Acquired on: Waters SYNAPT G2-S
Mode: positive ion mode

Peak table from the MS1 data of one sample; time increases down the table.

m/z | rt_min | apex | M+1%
266.9065 | 7.25 | 2.7e2 | -
118.1022 | 7.30 | 7.5e2 | -
118.3324 | 7.30 | 5.8e2 | -
118.3516 | 7.30 | 5.1e2 | -
118.2125 | 7.30 | 4.1e2 | -
118.1766 | 7.30 | 3.2e2 | -
118.1151 | 7.30 | 2.9e2 | -
118.2584 | 7.38 | 7.6e2 | -
118.3050 | 7.38 | 5.8e2 | -
118.1334 | 7.38 | 5.6e2 | -
118.2750 | 7.38 | 4.8e2 | -
118.1068 | 7.38 | 4.2e2 | -
118.1483 | 7.38 | 4.2e2 | -
271.0731 | 7.38 | 4.1e2 | -
118.2335 | 7.38 | 3.7e2 | -
375.3563 | 7.38 | 3.7e2 | -
118.1943 | 7.38 | 3.3e2 | -
256.9644 | 7.38 | 2.7e2 | -
118.1709 | 7.38 | 2.6e2 | -
160.9011 | 7.44 | 9.9e2 | -
118.3120 | 7.44 | 6.8e2 | -
260.1497 | 7.44 | 4.9e2 | -
347.3260 | 7.44 | 4.8e2 | -
118.1999 | 7.44 | 4.5e2 | -
200.1278 | 7.44 | 4.4e2 | -
453.2099 | 7.44 | 3.5e2 | -
305.1564 | 7.44 | 2.8e2 | -
195.1570 | 7.44 | 2.0e2 | -
104.0531 | 7.52 | 5.7e2 | -
347.1817 | 7.52 | 3.7e2 | -
116.9685 | 7.58 | 1.1e3 | -
762.2077 | 7.58 | 8.0e2 | -
725.2267 | 7.58 | 5.6e2 | 45
118.2925 | 7.58 | 3.2e2 | -
433.2473 | 7.66 | 9.6e2 | -
688.1994 | 7.66 | 9.3e2 | -
220.0826 | 7.66 | 7.0e2 | -
611.1734 | 7.66 | 5.7e2 | -
331.2055 | 7.66 | 4.9e2 | -
348.3271 | 7.66 | 3.9e2 | -
